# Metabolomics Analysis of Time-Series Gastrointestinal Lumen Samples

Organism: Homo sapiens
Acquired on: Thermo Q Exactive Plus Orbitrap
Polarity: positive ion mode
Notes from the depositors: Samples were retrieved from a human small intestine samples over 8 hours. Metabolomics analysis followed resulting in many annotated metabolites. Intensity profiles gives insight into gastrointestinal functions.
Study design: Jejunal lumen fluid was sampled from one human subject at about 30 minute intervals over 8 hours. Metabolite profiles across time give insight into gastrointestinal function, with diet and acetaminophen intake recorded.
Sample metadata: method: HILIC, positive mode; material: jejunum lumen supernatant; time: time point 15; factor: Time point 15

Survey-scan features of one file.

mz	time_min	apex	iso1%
83.0606	6.04	2.2e6	-
141.0007	6.05	2.5e6	8
694.4026	6.05	1.4e6	41
699.3580	6.05	7.9e5	32
353.2696	6.05	7.8e5	21
214.0745	6.05	5.0e5	-
220.0975	6.05	3.4e5	-
214.1444	6.06	4.7e5	-
259.1482	6.06	4.1e5	16
357.3011	6.06	2.3e5	-
83.0606	6.07	2.2e6	-
304.1876	6.07	1.6e6	15
264.1463	6.07	1.1e6	15
316.1301	6.07	7.2e5	15
349.2456	6.07	5.1e5	-
147.0768	6.07	4.9e5	-
362.2408	6.07	4.0e5	-
655.4409	6.07	2.8e5	38
140.0710	6.08	2.2e6	8
196.0975	6.08	2.1e6	9
430.2963	6.08	1.9e6	26
528.2640	6.08	1.3e6	24
508.3131	6.08	5.1e5	26
545.2911	6.08	3.7e5	32
510.2709	6.08	3.7e5	29
115.1233	6.08	2.4e5	-
452.2782	6.08	2.4e5	-
310.1770	6.08	2.0e6	15
309.1565	6.08	5.4e5	-
392.1327	6.08	4.9e5	19
147.0444	6.08	3.7e5	-
287.1012	6.08	3.0e5	-
130.0502	6.08	2.9e5	-
701.3736	6.09	1.6e6	39
208.0974	6.09	1.2e6	10
355.2852	6.09	1.1e6	26
118.0865	6.09	8.5e5	4
214.1483	6.09	6.1e5	12
323.1722	6.09	5.8e5	-
724.4499	6.09	5.8e5	45
263.2378	6.09	5.1e5	-
214.0291	6.09	2.8e5	-
717.3474	6.09	2.5e5	-
337.2747	6.09	2.5e5	-
141.0007	6.10	2.5e6	-
83.0606	6.10	2.1e6	-
77.0387	6.10	1.6e6	-
168.1024	6.10	1.1e6	11
672.4188	6.10	4.3e5	48
417.3333	6.10	3.8e5	-
520.2191	6.10	2.7e5	38
588.3620	6.10	2.6e5	-
214.0999	6.11	1.0e6	-
492.1880	6.11	7.2e5	25
182.0679	6.11	4.5e5	-
415.2922	6.11	3.2e5	25
235.1196	6.12	3.8e5	-
455.1898	6.12	1.0e6	21
282.1457	6.12	8.2e5	15
118.0865	6.12	7.5e5	-
88.1123	6.12	6.3e5	-
694.4029	6.12	3.7e5	30
699.3582	6.12	3.0e5	-
286.1519	6.12	2.9e5	-
228.0985	6.13	1.4e6	11
391.1009	6.13	4.9e5	19
484.2920	6.13	4.5e5	32
218.1869	6.13	3.5e5	-
370.1223	6.13	3.3e5	-
511.3757	6.13	2.9e5	-
60.0447	6.14	8.3e5	-
336.1451	6.14	4.1e5	-
191.1031	6.14	2.5e5	-
161.0925	6.15	9.4e5	-
257.1867	6.15	9.2e5	12
122.0967	6.15	2.5e6	-
547.3427	6.15	1.1e6	35
414.1768	6.15	9.6e5	-
530.3161	6.15	5.4e5	29
144.0659	6.15	3.2e5	-
512.3053	6.15	2.6e5	-
369.1190	6.16	1.5e6	-
533.3271	6.16	1.3e6	32
102.1280	6.16	8.4e5	-
111.0920	6.16	7.1e5	-
516.3004	6.16	6.7e5	30
376.2354	6.16	5.0e5	16
340.1628	6.16	4.2e5	22
498.2896	6.16	3.8e5	-
406.2347	6.16	2.9e5	27
291.1461	6.16	2.8e5	-
317.0854	6.16	2.6e5	-
334.2134	6.17	2.1e6	21
273.1454	6.17	8.0e5	14
509.2397	6.17	4.5e5	24
423.2038	6.17	4.0e5	-
168.0660	6.17	2.9e5	-
301.1553	6.17	2.6e5	-
453.2512	6.17	2.6e5	-
417.2508	6.18	5.0e5	22
222.1132	6.18	4.5e5	16
106.0865	6.20	9.4e5	-
309.1816	6.20	6.1e5	16
267.1685	6.20	4.0e5	-
289.2243	6.20	3.8e5	-
357.1818	6.20	4.5e5	20
88.1123	6.21	6.3e5	-
550.1933	6.21	3.0e5	37
235.1294	6.22	1.2e6	-
414.3013	6.22	1.1e6	27
303.2399	6.22	7.7e5	16
265.1778	6.22	7.4e5	-
512.2864	6.22	7.3e5	23
489.3658	6.22	5.1e5	31
139.1233	6.22	5.0e5	13
86.0965	6.22	4.6e5	-
113.1076	6.22	4.3e5	-
611.3454	6.22	4.2e5	47
482.3123	6.22	2.5e5	-
512.2682	6.22	2.4e5	32
118.0865	6.23	8.9e5	-
401.2768	6.23	5.2e5	-
509.3345	6.23	2.4e5	-
224.1286	6.24	1.6e6	15
780.4307	6.24	5.5e5	51
214.0312	6.24	4.7e5	8
154.0866	6.24	3.8e5	-
120.0810	6.24	3.7e5	-
160.0972	6.24	3.5e5	-
730.4651	6.24	1.5e6	44
257.1864	6.24	5.6e5	-
352.1664	6.24	3.7e5	-
488.2997	6.25	1.2e6	31
504.2728	6.25	5.8e5	25
654.3508	6.25	5.4e5	-
513.3812	6.25	3.8e5	-
214.1454	6.26	6.2e5	-
497.3597	6.26	3.2e5	-
605.3796	6.26	2.6e5	-
112.0743	6.27	2.1e6	-
77.0387	6.27	1.6e6	-
107.5717	6.27	1.5e6	-
121.0844	6.27	7.2e5	-
171.1172	6.27	6.7e5	-
227.1435	6.27	6.5e5	-
167.0859	6.27	5.8e5	-
112.3252	6.27	5.5e5	-
185.1330	6.27	5.5e5	-
467.5068	6.27	5.0e5	-
467.2700	6.27	4.9e5	-
116.0623	6.27	3.9e5	-
319.2427	6.27	3.9e5	-
117.0786	6.27	3.1e5	-
107.8247	6.27	2.4e5	-
120.8335	6.28	2.3e6	-
116.8277	6.28	2.1e6	-
129.0701	6.28	1.7e6	-
120.8363	6.28	1.5e6	-
209.1329	6.28	1.4e6	11
116.8304	6.28	1.3e6	-
157.1015	6.28	1.3e6	-
112.0768	6.28	1.3e6	-
169.1015	6.28	1.3e6	-
107.5741	6.28	8.7e5	-
179.0859	6.28	8.6e5	-
153.0702	6.28	8.4e5	-
304.1798	6.28	8.0e5	-
117.0701	6.28	7.4e5	-
199.1487	6.28	6.1e5	-
133.1015	6.28	5.9e5	-
103.0693	6.28	5.2e5	-
79.0544	6.28	5.2e5	-
112.3275	6.28	3.2e5	-
103.0711	6.28	3.1e5	-
107.8227	6.28	3.1e5	-
81.0701	6.28	3.0e5	-
95.0857	6.28	2.5e5	-
105.0701	6.28	2.4e6	-
155.0859	6.28	1.5e6	-
115.0545	6.28	1.5e6	-
142.0780	6.28	1.4e6	-
119.0858	6.28	1.2e6	-
183.1173	6.28	9.1e5	-
165.0703	6.28	7.2e5	-
181.1016	6.28	7.2e5	-
156.0937	6.28	6.1e5	-
121.0870	6.28	3.5e5	-
107.0858	6.28	3.2e5	-
103.0544	6.28	2.6e5	-
141.0702	6.29	1.9e6	-
536.3255	6.29	1.9e6	27
143.0859	6.29	1.8e6	-
133.3290	6.29	1.6e6	-
145.1015	6.29	1.2e6	-
131.0858	6.29	1.1e6	-
133.3323	6.29	1.0e6	-
159.1172	6.29	8.3e5	-
463.5489	6.29	5.5e5	-
93.0701	6.29	5.2e5	-
469.1078	6.29	4.6e5	-
133.5801	6.29	3.8e5	-
126.0222	6.29	3.0e5	-
133.5829	6.29	2.9e5	-
129.0727	6.29	2.8e5	-
196.1338	6.30	5.2e5	-
747.3844	6.31	7.3e5	-
74.0966	6.31	2.4e6	-
561.3581	6.31	1.1e6	37
194.1181	6.31	5.8e5	-
235.1196	6.31	4.2e5	-
229.1189	6.32	1.4e6	-
288.1238	6.32	6.6e5	-
710.4965	6.33	5.6e5	50
415.2924	6.33	2.3e6	23
83.0605	6.33	1.6e6	-
77.0387	6.33	1.4e6	-
214.1019	6.33	9.2e5	-
265.1778	6.33	7.0e5	-
214.0345	6.33	5.9e5	-
330.2395	6.33	3.8e5	-
174.1242	6.33	2.6e5	-
464.3016	6.33	2.5e5	-
79.0214	6.33	2.4e5	-
428.2809	6.33	2.4e5	-
744.4812	6.34	2.4e6	46
122.0967	6.34	1.9e6	-
531.3106	6.34	7.2e5	34
177.0550	6.34	6.2e5	-
338.3427	6.34	3.6e5	-
620.3667	6.34	2.7e5	-
293.1616	6.35	6.7e5	-
483.2541	6.35	5.6e5	-
504.2731	6.35	5.5e5	36
222.1131	6.35	3.5e5	-
228.1967	6.35	2.8e5	-
488.2996	6.36	1.5e6	24
118.0865	6.36	1.2e6	-
96.0764	6.36	2.7e5	-
141.0871	6.36	1.5e6	-
163.1332	6.36	9.1e5	-
137.0714	6.36	7.1e5	-
139.0840	6.36	7.0e5	-
210.1132	6.36	4.7e5	-
97.0842	6.36	3.8e5	-
605.3999	6.36	3.4e5	-
196.0975	6.36	2.7e5	-
318.1821	6.37	9.4e5	21
88.1123	6.37	6.8e5	-
146.9807	6.37	6.4e5	-
783.4920	6.37	4.9e5	38
61.0400	6.37	2.7e5	-
144.9825	6.38	1.3e6	-
433.2457	6.38	7.5e5	24
490.2081	6.38	3.4e5	-
151.0969	6.38	2.6e5	-
449.3378	6.39	1.0e6	28
173.1402	6.39	6.2e5	-
450.3224	6.39	5.3e5	36
240.0874	6.39	4.4e5	22
200.1036	6.39	2.3e5	-
423.7484	6.39	8.7e5	60
530.2796	6.39	8.6e5	27
427.2928	6.39	5.9e5	22
60.0641	6.39	3.4e5	-
780.4303	6.39	2.8e5	42
83.0605	6.40	1.4e6	-
481.3286	6.40	1.1e6	33
509.3599	6.40	7.9e5	-
214.0307	6.40	5.3e5	-
446.2911	6.40	5.0e5	31
167.0819	6.40	3.6e5	-
454.2937	6.40	3.0e5	-
846.4898	6.40	2.9e5	58
273.1454	6.40	2.4e5	-
111.0919	6.41	1.2e6	-
263.1034	6.41	1.1e6	15
389.2194	6.41	6.3e5	-
214.1506	6.41	3.8e5	-
202.1443	6.41	3.0e5	-
334.2132	6.41	2.9e5	-
477.3701	6.41	2.8e5	-
209.1290	6.42	4.7e5	-
308.1612	6.42	4.3e5	-
122.0967	6.43	1.7e6	-
137.0462	6.43	1.1e6	5
165.1027	6.43	7.4e5	5
269.0888	6.43	7.0e5	-
214.1480	6.43	5.9e5	-
232.1298	6.43	3.0e5	-
394.2345	6.43	2.5e5	-
781.2711	6.44	9.8e5	37
102.1280	6.44	8.1e5	-
369.1190	6.44	7.9e5	20
60.0447	6.44	6.6e5	-
519.3112	6.44	4.0e5	39
758.2798	6.44	3.6e5	-
759.7905	6.44	3.2e5	-
521.0939	6.44	5.6e5	20
326.1469	6.44	3.7e5	-
139.1233	6.45	7.7e5	-
263.1432	6.46	1.8e6	12
763.3201	6.46	3.4e5	51
214.0367	6.46	2.7e5	-
597.2890	6.47	1.8e6	31
464.2843	6.47	6.7e5	31
414.1769	6.47	6.3e5	-
445.3032	6.47	4.0e5	24
482.2950	6.47	3.9e5	-
214.0711	6.47	2.3e5	-
139.1233	6.48	8.3e5	-
83.0606	6.49	1.4e6	-
350.2084	6.49	8.2e5	16
195.1230	6.49	3.3e5	-
118.0868	6.50	1.2e6	-
222.1131	6.50	1.0e6	14
273.1241	6.50	2.6e5	-
88.0759	6.51	2.5e6	6
214.1443	6.51	4.2e5	-
77.0388	6.52	1.5e6	-
391.1009	6.52	3.5e5	-
297.1276	6.52	3.1e5	-
371.1395	6.52	2.3e5	-
358.1441	6.53	1.9e6	19
313.0861	6.53	1.4e6	17
232.0974	6.53	8.8e5	12
489.1855	6.53	6.4e5	25
512.2620	6.53	4.2e5	-
357.1238	6.53	3.1e5	-
767.3497	6.53	3.0e5	41
335.0681	6.53	2.8e5	-
464.1927	6.54	6.2e5	31
431.3853	6.54	2.8e5	-
163.1333	6.55	8.7e5	-
212.0926	6.55	5.7e5	-
763.3204	6.55	5.0e5	56
316.2239	6.55	4.6e5	-
548.2974	6.55	3.8e5	-
407.2398	6.55	2.9e5	27
118.0654	6.56	2.5e6	-
336.1383	6.56	1.0e6	21
113.1076	6.56	1.0e6	-
765.3360	6.56	9.1e5	46
102.1280	6.56	8.9e5	-
214.0314	6.56	5.7e5	-
214.1444	6.56	3.8e5	-
261.0912	6.56	1.6e6	14
182.0817	6.56	1.5e6	9
122.0967	6.56	1.5e6	-
118.0865	6.56	1.5e6	-
306.1489	6.56	7.8e5	13
182.1181	6.56	5.2e5	6
328.2240	6.56	3.7e5	-
761.3048	6.57	4.8e5	41
343.2640	6.57	3.9e5	22
343.1664	6.57	3.1e5	20
475.1725	6.57	2.9e5	29
458.2910	6.57	2.4e5	17
305.1865	6.59	3.8e5	22
224.1286	6.60	8.2e5	10
251.1395	6.60	4.5e5	-
118.0865	6.61	1.5e6	-
248.0925	6.61	1.4e6	13
584.3445	6.61	4.6e5	28
530.3561	6.61	2.4e5	-
77.0387	6.62	1.5e6	9
144.1023	6.62	8.2e5	11
313.1554	6.63	5.7e5	21
170.0816	6.63	3.6e5	-
100.1123	6.63	2.4e5	-
576.3407	6.64	1.4e6	31
279.1711	6.64	6.1e5	14
601.3360	6.64	5.2e5	-
630.4228	6.64	4.8e5	38
180.1023	6.64	3.5e5	-
226.1082	6.64	2.5e5	-
476.1927	6.64	2.5e5	-
102.1280	6.64	9.7e5	-
598.3227	6.64	4.6e5	48
583.3260	6.64	3.9e5	-
152.0571	6.65	2.5e6	6
141.0007	6.65	2.5e6	-
268.1048	6.65	1.5e6	10
168.1024	6.65	7.4e5	5
145.1339	6.65	6.7e5	5
442.2670	6.65	3.6e5	20
83.0606	6.66	1.1e6	-
252.0346	6.66	5.5e5	-
209.1038	6.66	3.8e5	-
257.1867	6.66	2.4e5	-
665.3789	6.67	5.4e5	41
146.1180	6.67	2.9e5	-
308.1726	6.67	3.9e5	-
214.1022	6.68	8.9e5	-
194.0819	6.68	6.2e5	-
891.3317	6.68	2.8e5	55
755.4467	6.68	2.4e5	36
237.0877	6.70	1.4e6	12
150.1129	6.70	3.9e5	-
573.3051	6.70	2.7e5	28
316.2239	6.71	9.4e5	17
